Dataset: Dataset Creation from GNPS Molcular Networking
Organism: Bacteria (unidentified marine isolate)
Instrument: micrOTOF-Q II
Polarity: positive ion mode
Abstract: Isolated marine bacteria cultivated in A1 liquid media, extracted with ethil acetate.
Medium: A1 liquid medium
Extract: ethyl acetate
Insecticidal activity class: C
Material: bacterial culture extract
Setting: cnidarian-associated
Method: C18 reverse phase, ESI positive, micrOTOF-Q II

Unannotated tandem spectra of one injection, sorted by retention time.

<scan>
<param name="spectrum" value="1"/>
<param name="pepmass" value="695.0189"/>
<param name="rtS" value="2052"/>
<peak_mz>311.2907 407.3004 693.4828 117.0883 291.2210 465.3418 312.3094 349.2545 371.2349 621.4169 331.2152 369.3733 273.1859 661.4345 302.2156 301.2090 447.2913 505.3485 429.2789 679.5235 445.2525 523.3795 495.2764 599.4557 111.1198 350.2514 663.3914 275.1496</peak_mz>
<ab>100 78 47 46 38 36 34 34 34 33 33 33 26 26 23 22 21 20 20 20 18 17 17 17 16 16 15 15</ab>
</scan>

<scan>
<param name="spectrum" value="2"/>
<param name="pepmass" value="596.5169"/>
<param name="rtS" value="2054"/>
<peak_mz>329.2990 579.4780 596.5144 387.3439 594.5925 330.2245 593.4861 331.2397 415.2357 429.3832 271.2578 258.1867 396.3580 577.4890 545.3049 583.4551 580.2489 307.2032 580.4897 131.0643 89.0581 105.0592 586.4527 283.1768 328.0708 370.2715 316.1974 389.3530</peak_mz>
<ab>100 95 51 31 30 28 22 19 19 19 18 17 17 17 16 15 15 14 14 14 13 13 13 13 13 13 12 12</ab>
</scan>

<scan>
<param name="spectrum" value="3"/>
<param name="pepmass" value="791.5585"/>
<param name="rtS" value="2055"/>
<peak_mz>311.3333 341.3447 369.3782 117.0894 295.6823 397.3174 730.4918 377.2212 661.4436 785.5828 342.2671 313.3374 338.8667 373.6577 525.8085 350.7757 732.5441 385.2777 408.8089 329.8104 429.2949 746.4597 759.6125 130.1590 272.1707 280.1461 332.1827 613.3690</peak_mz>
<ab>100 63 57 39 32 32 32 28 26 25 25 24 24 24 22 21 20 20 20 19 19 19 19 18 18 18 18 18</ab>
</scan>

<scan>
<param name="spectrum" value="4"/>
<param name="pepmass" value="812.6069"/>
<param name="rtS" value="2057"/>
<peak_mz>812.6077 369.3981 407.2842 457.4150 798.5491 312.3232 274.1969 795.5517 799.6058 459.2353 370.3801 561.3280 477.7771 482.3764 315.7288 390.7458 385.3578 139.0823 274.2972 352.3433 311.3217 341.3460 674.2509 440.2952 548.6727 780.5811 309.2450 367.8118</peak_mz>
<ab>100 61 48 44 42 41 40 38 38 37 35 35 34 33 32 31 31 30 30 30 30 30 30 29 28 28 25 25</ab>
</scan>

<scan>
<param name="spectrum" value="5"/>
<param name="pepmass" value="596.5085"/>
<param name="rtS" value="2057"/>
<peak_mz>329.3031 579.4805 271.2662 594.5779 330.3100 463.3849 99.0795 580.4841 131.1087 291.2233 299.2870 311.3111 202.9225 403.2361 387.3412 547.2685 117.0990 185.1543 89.0499 330.1386 97.0762 285.2795 290.1537 132.0833 359.2395 446.4008 415.2635 550.1970</peak_mz>
<ab>100 87 47 30 28 24 22 22 21 19 18 17 15 14 14 14 13 13 13 13 12 12 12 12 12 12 11 11</ab>
</scan>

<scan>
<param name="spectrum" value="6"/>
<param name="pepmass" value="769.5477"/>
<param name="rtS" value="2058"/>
<peak_mz>341.3371 767.5227 765.7888 756.5655 369.3748 115.0661 766.5734 354.2286 123.1236 353.2572 370.1787 288.1992 291.2096 378.8134 485.3078 427.3971 741.4979 755.6210 763.4836 509.3441 270.7073 383.2487 131.1051 212.8309 312.2609 371.2863 408.2957 638.3612</peak_mz>
<ab>100 92 59 45 41 35 35 33 30 28 28 27 26 26 26 24 24 24 24 24 24 23 23 22 22 21 21 21</ab>
</scan>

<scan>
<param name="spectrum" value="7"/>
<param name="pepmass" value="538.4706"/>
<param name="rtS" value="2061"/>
<peak_mz>536.5228 373.3276 315.2851 285.2751 298.3547 325.3167 411.3460 327.1883 369.1500 440.1407 436.2177 536.2668 283.1681 329.2967 131.1518 131.1070 283.2690 443.2095 266.1961 346.1855 346.3571 323.1237 371.1505 385.3677 412.3684 351.4045 511.2904 285.1459</peak_mz>
<ab>100 45 40 33 23 21 18 18 18 18 17 17 17 17 16 16 15 14 14 14 14 13 13 13 13 13 13 12</ab>
</scan>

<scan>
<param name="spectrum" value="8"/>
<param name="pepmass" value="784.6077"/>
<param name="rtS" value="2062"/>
<peak_mz>784.6157 479.3849 309.2769 769.5961 510.6050 519.4320 341.3311 363.2907 133.0765 275.2497 308.3839 371.2350 264.1796 332.2163 141.1692 301.2723 311.2941 422.3778 558.4703 261.1509 369.3266 493.6002 535.1703 115.0596 315.2895 565.4973 695.5919 750.5106</peak_mz>
<ab>100 43 28 25 21 20 19 19 19 18 18 18 18 18 16 16 16 16 16 16 16 16 16 15 15 15 15 15</ab>
</scan>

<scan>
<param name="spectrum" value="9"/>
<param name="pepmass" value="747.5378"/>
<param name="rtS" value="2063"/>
<peak_mz>745.5781 341.3439 283.2932 740.0575 317.7082 744.5875 285.3035 547.3218 729.5543 342.3434 415.2597 309.1852 432.2809 297.3020 739.5164 254.1440 574.5302 385.3670 417.4020 311.7554 728.5626 329.1917 369.2577 701.3934 133.0812 475.4288 746.0284 377.0664</peak_mz>
<ab>100 95 45 36 35 34 33 31 27 27 26 26 26 25 25 25 22 22 22 22 21 21 20 19 19 19 19 18</ab>
</scan>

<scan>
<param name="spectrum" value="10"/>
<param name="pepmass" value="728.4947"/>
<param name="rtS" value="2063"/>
<peak_mz>726.5671 342.3521 726.0201 341.3434 711.5625 133.0919 380.2747 441.3133 385.2584 309.1980 336.7605 101.0544 287.1492 370.2366 571.4156 385.3419 717.0161 719.4780 717.9800 377.2145 726.1799 277.7148 371.2412 581.4147 284.1427 714.4400 443.8316 311.3142</peak_mz>
<ab>100 80 77 61 58 53 53 53 52 51 51 49 49 49 49 47 47 46 45 43 42 42 41 39 39 38 37 36</ab>
</scan>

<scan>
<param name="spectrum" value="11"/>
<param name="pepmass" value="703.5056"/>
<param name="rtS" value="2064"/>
<peak_mz>701.5277 700.5591 385.3604 684.5316 319.2700 333.7758 371.2297 345.2356 701.0090 683.5144 352.3604 563.2897 695.4715 341.3379 370.3687 390.2586 403.3337 317.6957 355.7901 333.1836 307.2281 421.2386 433.7963 350.1960 369.7492 378.2129 113.0705 377.7978</peak_mz>
<ab>100 69 61 59 59 57 53 50 46 45 42 42 42 41 40 38 38 38 38 37 37 33 33 33 32 31 29 29</ab>
</scan>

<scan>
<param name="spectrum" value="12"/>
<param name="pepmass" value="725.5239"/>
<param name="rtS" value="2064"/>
<peak_mz>725.5200 716.9970 276.1497 369.3737 597.5103 385.3708 302.2120 133.0843 375.2060 298.2407 722.4764 590.8557 341.3381 311.3030 711.5568 117.0904 421.2325 723.4224 317.7019 542.3591 361.2064 297.3035 333.7852 334.3858 593.8363 295.6952 391.7876 254.1365</peak_mz>
<ab>100 65 64 60 53 50 44 38 38 38 36 36 35 35 35 34 34 34 33 32 30 29 28 28 27 26 26 25</ab>
</scan>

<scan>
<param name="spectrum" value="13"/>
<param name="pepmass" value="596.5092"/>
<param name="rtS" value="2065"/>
<peak_mz>329.3016 579.4779 330.3016 387.3359 505.3586 285.2696 299.2849 594.5525 130.1553 580.5060 594.3950 331.2953 272.2631 133.0728 397.2264 157.1180 313.2900 271.2576 316.2252 425.3517 388.3613 277.9337 131.0682 300.1322 311.2992 315.1772 407.1598 348.2879</peak_mz>
<ab>100 32 30 22 20 15 15 12 12 10 10 10 9 9 9 8 8 8 8 8 7 7 7 7 7 7 7 7</ab>
</scan>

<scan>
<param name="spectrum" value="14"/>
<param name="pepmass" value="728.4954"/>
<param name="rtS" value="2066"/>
<peak_mz>726.5397 385.3625 711.5507 317.6985 265.1756 701.4050 276.1518 726.0378 369.3721 725.6033 717.5078 385.2571 407.3002 437.2620 355.2391 101.0549 469.3715 699.4363 299.7141 311.3339 595.6843 309.7009 471.3388 272.2291 387.2756 712.5844 291.2086 301.7228</peak_mz>
<ab>100 64 51 51 47 46 45 45 42 38 38 37 35 35 34 34 31 31 30 30 30 28 28 27 27 27 27 27</ab>
</scan>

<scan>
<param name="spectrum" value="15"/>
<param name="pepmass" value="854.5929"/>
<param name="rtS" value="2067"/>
<peak_mz>387.2762 388.2761 389.2757 658.5012 659.4965 370.2785 359.2373 265.1622 145.0465 285.1161 621.3994 427.2868 308.2540 373.2747 127.0351 355.0902 420.2994 291.7292 321.7446 345.7434 272.2433 549.3246 338.2920 639.4890 293.2320 302.7035 352.7041 95.0852</peak_mz>
<ab>100 65 37 16 14 13 12 12 10 10 10 9 9 9 9 9 9 9 9 9 8 8 8 8 8 8 8 8</ab>
</scan>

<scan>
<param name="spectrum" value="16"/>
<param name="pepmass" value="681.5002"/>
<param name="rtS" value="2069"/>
<peak_mz>667.5253 341.3435 672.9716 679.4740 385.3692 673.4919 342.3519 355.8017 309.2028 336.2555 421.2440 353.2088 324.2354 254.1410 505.2961 117.0952 663.4733 372.2427 435.2209 331.7434 327.1996 289.2299 419.2544 546.3446 506.3040 344.2853 425.3110 439.2145</peak_mz>
<ab>100 99 74 68 60 60 49 46 42 35 33 31 30 30 29 28 28 27 26 25 24 24 23 23 22 22 22 22</ab>
</scan>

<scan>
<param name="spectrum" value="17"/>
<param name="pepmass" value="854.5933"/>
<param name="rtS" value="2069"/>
<peak_mz>387.2750 388.2744 369.2584 359.2381 317.1938 370.2685 658.5010 97.0229 360.2531 431.3164 109.0306 373.2549 551.3242 385.2596 427.4261 657.5118 522.3363 549.3319 125.1268 259.1437 261.1495 111.1152 316.2209 739.3879 299.2579 647.4093 101.0561 283.2998</peak_mz>
<ab>100 90 26 23 17 17 16 16 15 15 15 13 12 11 10 10 9 9 9 9 9 9 9 9 8 8 8 8</ab>
</scan>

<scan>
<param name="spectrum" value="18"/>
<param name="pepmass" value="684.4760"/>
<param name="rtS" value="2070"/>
<peak_mz>682.5404 667.5305 341.3345 254.1452 465.2721 385.3739 133.0894 503.3039 675.9533 681.9994 117.0848 675.4836 309.1958 336.2625 276.1587 177.1136 342.3384 377.2182 547.3356 668.5283 549.3263 299.2881 324.7018 328.2043 653.4261 474.3197 329.1725 447.3149</peak_mz>
<ab>100 57 54 42 40 38 36 36 35 34 31 31 30 30 29 29 28 28 28 27 25 25 25 24 24 23 23 22</ab>
</scan>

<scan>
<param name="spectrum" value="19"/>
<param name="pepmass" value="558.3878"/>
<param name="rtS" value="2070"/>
<peak_mz>558.3922 556.4655 555.4534 528.3430 544.3776 529.3575 461.2829 500.3223 331.2198 435.2701 388.2850 132.0851 135.0996 387.2942 371.2334 287.1607 490.9914 396.2546 372.2157 367.2057 273.1641 556.7861 382.2252 172.0971 102.1239 283.2388 328.2740 283.1700</peak_mz>
<ab>100 48 39 23 10 6 5 5 4 4 4 4 4 4 3 3 3 3 3 3 3 3 2 2 2 2 2 2</ab>
</scan>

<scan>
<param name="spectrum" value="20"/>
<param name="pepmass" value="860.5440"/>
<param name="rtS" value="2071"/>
<peak_mz>746.8007 306.7377 279.1364 419.2250 428.2883 283.3008 603.4065 437.2326 561.3428 379.0482 101.0573 556.3756 273.1942 478.2364 511.4061 370.3761 269.2847 844.6637 438.4257 444.8832 495.1782 411.3116 391.2133 471.0736 604.3912 699.5051 823.6907 369.3605</peak_mz>
<ab>100 97 79 77 75 67 66 64 62 61 57 57 56 54 52 51 49 48 43 43 43 39 38 36 34 34 34 33</ab>
</scan>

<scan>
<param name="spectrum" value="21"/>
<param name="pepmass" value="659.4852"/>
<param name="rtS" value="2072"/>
<peak_mz>657.4876 659.4852 341.3503 385.3807 459.2780 314.2355 117.0858 641.4710 639.5234 403.2224 353.2200 283.1712 114.1456 295.7012 333.7807 559.4262 656.5512 601.3137 505.7867 315.1876 274.1920 460.2628 265.1637 312.1084 317.7122 524.8467 342.3427 500.3564</peak_mz>
<ab>100 85 79 79 69 56 53 52 46 41 39 36 33 32 32 32 31 31 30 30 29 29 27 27 27 27 27 26</ab>
</scan>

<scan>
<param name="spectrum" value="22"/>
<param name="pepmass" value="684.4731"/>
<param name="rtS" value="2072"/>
<peak_mz>667.5399 341.3374 682.5337 265.1664 673.4806 377.2166 675.4692 133.0805 276.1582 358.2646 274.1848 306.7466 336.2684 385.3617 314.2361 336.7549 657.3537 327.1913 371.2327 469.3625 668.5117 557.4011 355.2228 295.6909 397.2429 549.3447 345.2435 309.1845</peak_mz>
<ab>100 71 50 50 49 48 45 39 38 36 33 32 27 27 25 24 24 24 24 23 23 22 22 22 21 21 20 20</ab>
</scan>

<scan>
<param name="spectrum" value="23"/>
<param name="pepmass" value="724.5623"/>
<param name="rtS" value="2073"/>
<peak_mz>724.5555 721.4849 385.3465 722.5235 723.0392 333.7741 270.7130 400.3171 718.0092 341.3391 440.3033 705.4516 469.3123 473.4066 345.2587 441.2545 378.2998 429.7700 111.1163 329.3580 385.8129 359.2801 427.4143 146.0532 276.1482 612.3841 174.1304 331.2076</peak_mz>
<ab>100 8 8 7 4 4 4 4 4 3 3 3 3 3 3 3 3 3 3 3 3 3 3 2 2 2 2 2</ab>
</scan>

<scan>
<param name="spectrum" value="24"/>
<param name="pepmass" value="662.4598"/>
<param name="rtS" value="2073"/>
<peak_mz>341.3435 353.2208 657.3745 421.2470 310.1922 270.7006 314.2556 398.2381 117.0950 334.1930 333.1901 658.3784 660.6278 342.3470 608.3804 385.3957 411.3685 309.1849 311.3004 331.1653 133.0884 377.2182 489.3027 402.3042 491.4413 527.8002 253.1748 361.2382</peak_mz>
<ab>100 93 86 84 66 65 65 65 64 63 59 55 53 49 49 47 47 46 46 46 44 44 43 43 43 41 41 39</ab>
</scan>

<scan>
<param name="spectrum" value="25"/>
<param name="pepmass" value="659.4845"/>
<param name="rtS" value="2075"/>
<peak_mz>133.0879 341.3420 459.2758 657.5156 653.4373 385.3713 659.4916 650.9720 333.1992 276.1475 516.3200 117.0897 265.1648 656.5380 427.2976 287.1640 485.3399 309.1894 358.2711 651.4647 342.3458 314.2427 613.3405 386.3618 421.2393 429.3871 499.3416 295.6821</peak_mz>
<ab>100 88 71 69 62 59 54 47 41 39 39 37 37 34 34 33 33 33 31 31 28 27 27 27 27 26 26 25</ab>
</scan>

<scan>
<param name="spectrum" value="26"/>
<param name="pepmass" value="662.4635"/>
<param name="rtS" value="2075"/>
<peak_mz>377.2205 341.3341 662.4603 333.1927 485.3402 309.1957 659.9797 356.2880 515.3533 133.0860 314.2393 385.3582 298.3229 557.3926 311.2919 660.6414 336.2648 358.7739 660.4940 287.1318 342.3424 463.2647 402.3063 491.4225 349.1883 380.2893 428.2973 358.2590</peak_mz>
<ab>100 98 68 41 40 39 38 38 37 36 35 34 31 31 30 30 30 30 29 28 28 28 28 28 26 25 25 25</ab>
</scan>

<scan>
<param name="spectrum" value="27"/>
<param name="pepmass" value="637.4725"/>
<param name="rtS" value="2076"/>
<peak_mz>623.5121 343.3179 635.4263 385.3639 133.0879 333.1849 291.2402 402.2969 397.2295 579.4718 289.1706 341.3534 421.2419 629.4943 299.2911 342.3350 491.4251 131.0796 327.1937 569.3183 368.2716 536.4656 608.3853 463.2915 487.3222 620.4496 497.6860 441.2967</peak_mz>
<ab>100 70 56 48 37 37 35 32 27 27 27 26 26 26 24 22 22 21 21 21 20 20 20 19 19 18 18 18</ab>
</scan>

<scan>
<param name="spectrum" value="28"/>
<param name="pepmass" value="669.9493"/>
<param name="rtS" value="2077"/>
<peak_mz>311.2958 667.6263 325.3020 467.1042 666.6310 667.7429 655.5002 341.4093 524.2040 457.2426 491.4262 437.3013 302.2015 372.7032 407.2064 309.1914 509.4703 328.1540 656.5028 475.2775 353.2063 406.3533 483.3426 559.3044 624.5042 369.3583 454.3072 529.4299</peak_mz>
<ab>100 98 88 66 49 47 44 40 40 39 38 37 37 37 37 36 35 34 34 34 33 33 33 33 33 32 32 32</ab>
</scan>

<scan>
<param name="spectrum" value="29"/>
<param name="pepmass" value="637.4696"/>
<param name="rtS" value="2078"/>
<peak_mz>341.3450 385.3687 133.0891 635.4420 117.0963 421.2415 629.4634 343.3197 279.1861 492.4160 265.1577 591.3447 331.1755 623.5178 620.4521 355.7950 449.3735 386.3704 590.3700 358.2740 314.2363 276.1545 373.3246 621.4634 254.1485</peak_mz>
<ab>100 62 46 41 40 36 35 31 28 28 27 27 27 27 25 24 22 21 19 19 18 18 18 17 17</ab>
</scan>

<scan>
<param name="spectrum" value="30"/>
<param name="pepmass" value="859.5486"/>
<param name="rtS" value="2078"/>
<peak_mz>859.5551 632.1407 327.2679 339.0970 373.2460 737.4758 823.2729 355.3508 466.8570 516.0956 698.5282 330.3048 545.3716 700.5345 314.1591 331.0613 386.3834 697.5285 315.3808 369.3598 402.3777 476.3023 653.5406 789.5251 833.5553 843.6763 690.4703 371.3486</peak_mz>
<ab>100 48 45 43 35 34 34 33 31 31 31 30 30 30 29 28 28 28 26 26 26 24 24 24 23 23 22 21</ab>
</scan>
